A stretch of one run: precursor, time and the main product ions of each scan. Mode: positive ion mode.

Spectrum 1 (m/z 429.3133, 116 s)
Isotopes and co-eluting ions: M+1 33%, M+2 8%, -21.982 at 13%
326.299:100 268.303:73 326.289:73 326.279:55 225.988:36 326.332:36 412.274:36 83.081:18 87.022:18 112.035:18 130.051:18 162.025:18 162.045:18 228.227:18 292.297:18 309.262:18 312.272:18 341.025:18 356.125:18 412.288:18

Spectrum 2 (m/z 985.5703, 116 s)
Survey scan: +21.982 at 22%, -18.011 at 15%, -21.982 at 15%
985.561:100 782.547:75 782.582:25 812.623:25 867.568:25

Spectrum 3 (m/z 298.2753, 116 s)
136.061:100 61.012:8 75.024:3 97.031:2

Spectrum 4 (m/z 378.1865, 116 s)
74.058:100 312.341:100 84.042:50 126.058:50 181.097:50 300.149:50 312.356:50 316.280:50

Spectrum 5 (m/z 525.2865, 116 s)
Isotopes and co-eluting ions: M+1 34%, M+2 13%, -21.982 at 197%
525.291:100 525.236:9

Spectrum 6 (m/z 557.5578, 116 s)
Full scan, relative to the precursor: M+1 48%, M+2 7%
256.267:100 312.319:100 284.299:67 312.336:67 372.230:67 134.081:33 284.282:33 284.313:33 557.553:33

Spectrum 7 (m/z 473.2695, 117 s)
473.265:100 102.090:26 134.973:26 256.251:26 256.260:26 335.293:26

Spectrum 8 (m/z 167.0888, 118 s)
81.043:100 122.064:100 94.066:67 122.073:67 150.071:67 53.039:33 54.034:33 67.051:33 80.050:33 84.995:33 93.058:33 125.086:33 139.097:33 149.067:33 150.055:33 167.090:33

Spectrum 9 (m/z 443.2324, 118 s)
443.230:100 209.984:13 322.240:13 340.301:13 415.186:13 425.274:13

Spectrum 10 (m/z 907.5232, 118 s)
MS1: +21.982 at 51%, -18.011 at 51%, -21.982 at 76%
647.504:100 761.564:100 806.565:100

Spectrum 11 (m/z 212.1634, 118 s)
94.063:100 195.100:100 77.039:67 119.057:67 92.047:33 95.060:33 120.041:33 125.066:33

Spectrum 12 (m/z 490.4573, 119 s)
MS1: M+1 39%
490.452:100 351.312:36 58.066:18 351.344:18 140.138:9 218.090:9 377.328:9 417.383:9

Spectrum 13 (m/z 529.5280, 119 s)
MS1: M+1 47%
284.301:100 256.269:92 284.280:56 529.528:19 312.316:9 408.297:9

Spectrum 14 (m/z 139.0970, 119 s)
79.058:100 42.033:50 77.039:50 110.080:50

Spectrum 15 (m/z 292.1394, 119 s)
106.062:100 112.071:100 160.109:100 88.069:50 130.083:50 142.083:50 144.084:50 157.066:50 172.100:50 214.120:50 256.105:50 256.118:50 274.244:50

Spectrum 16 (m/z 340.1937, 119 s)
322.268:100 67.053:67 136.056:67 209.160:67 84.084:33 93.076:33 97.061:33 97.103:33 121.095:33 121.105:33 135.118:33 161.126:33 177.063:33 227.173:33 282.142:33 313.069:33 322.233:33 340.194:33

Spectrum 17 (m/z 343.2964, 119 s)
240.230:100 240.243:100

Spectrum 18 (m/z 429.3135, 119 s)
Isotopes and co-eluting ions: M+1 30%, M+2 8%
326.289:100 429.315:63 268.307:38 87.024:25 162.025:25 268.293:25 283.229:25 309.257:25 95.085:13 97.097:13 225.990:13 280.304:13 325.287:13 326.256:13 326.330:13 412.282:13

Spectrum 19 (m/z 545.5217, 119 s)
252.276:100 300.278:100

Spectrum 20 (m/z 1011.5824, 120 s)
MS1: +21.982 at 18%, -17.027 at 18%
786.604:100 184.072:26 786.664:25 786.541:17 808.558:9 808.610:9

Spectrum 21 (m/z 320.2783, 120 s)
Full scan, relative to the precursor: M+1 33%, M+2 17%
228.229:100 88.076:50 102.094:50 228.218:50 320.281:50

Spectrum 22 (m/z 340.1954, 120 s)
322.248:100 114.102:67 209.158:67 227.187:67 57.064:33 67.049:33 93.065:33 95.082:33 96.078:33 136.059:33 161.133:33 227.166:33 322.225:33

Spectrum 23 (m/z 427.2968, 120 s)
219.983:100 85.030:67 109.102:67 87.022:33 219.991:33 298.263:33 324.297:33

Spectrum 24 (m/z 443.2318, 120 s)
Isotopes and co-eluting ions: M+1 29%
443.227:100 188.073:16 322.243:16 415.186:16 415.198:16

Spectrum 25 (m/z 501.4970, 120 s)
256.262:100 284.297:14 228.229:10

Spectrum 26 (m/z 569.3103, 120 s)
569.311:100 256.265:17

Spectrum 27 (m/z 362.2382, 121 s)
270.274:100 362.234:100 116.051:50 256.262:50 300.274:50

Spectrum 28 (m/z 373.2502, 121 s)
270.254:100 270.228:75 116.052:50 212.230:50 269.293:50 270.214:50 73.046:25 266.990:25 270.242:25 288.150:25 356.130:25

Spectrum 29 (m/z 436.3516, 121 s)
125.002:100 184.065:100 184.082:100

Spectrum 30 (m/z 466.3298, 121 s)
294.316:100

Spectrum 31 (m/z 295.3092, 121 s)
295.310:100 136.061:33

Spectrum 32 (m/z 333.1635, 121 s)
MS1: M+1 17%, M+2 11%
130.089:100 138.056:100 126.053:67 70.062:33 98.977:33 98.987:33 126.064:33

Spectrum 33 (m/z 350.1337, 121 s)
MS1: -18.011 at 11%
218.084:100 84.056:19 45.031:9 84.062:9 89.056:9 96.051:9 173.055:9 200.075:9 284.100:9

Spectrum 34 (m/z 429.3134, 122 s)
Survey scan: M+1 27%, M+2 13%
326.294:100 268.300:47 130.052:39 326.266:38 162.036:31 309.262:23 412.305:23 95.084:15 112.037:15 116.014:15 283.229:15 69.066:8 71.083:8 88.015:8 101.043:8 115.052:8 116.054:8 144.010:8 162.011:8 200.193:8 211.153:8 225.980:8 283.262:8 309.232:8 309.292:8 324.280:8 341.004:8

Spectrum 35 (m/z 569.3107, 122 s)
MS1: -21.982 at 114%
569.308:100 184.070:15 184.080:7 185.065:7

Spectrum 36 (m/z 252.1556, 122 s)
148.115:100 163.057:50 43.017:25 86.003:25 101.057:25 136.064:25 172.110:25 206.097:25

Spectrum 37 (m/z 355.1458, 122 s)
261.017:100 116.051:13 121.024:13 152.056:13 197.058:13 235.105:13 257.095:13 266.990:13 273.079:13

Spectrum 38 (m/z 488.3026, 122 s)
133.086:100 371.206:100

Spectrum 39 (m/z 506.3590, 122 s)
506.357:100 104.101:33

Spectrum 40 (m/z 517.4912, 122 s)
224.245:100 272.244:100

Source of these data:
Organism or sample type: Homo sapiens
Instrument: ABI Sciex 6600 TripleTOF
Study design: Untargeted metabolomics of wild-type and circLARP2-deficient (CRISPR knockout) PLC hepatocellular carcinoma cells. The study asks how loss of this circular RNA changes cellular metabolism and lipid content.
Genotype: wild type
Material: Cultured cells
Strain: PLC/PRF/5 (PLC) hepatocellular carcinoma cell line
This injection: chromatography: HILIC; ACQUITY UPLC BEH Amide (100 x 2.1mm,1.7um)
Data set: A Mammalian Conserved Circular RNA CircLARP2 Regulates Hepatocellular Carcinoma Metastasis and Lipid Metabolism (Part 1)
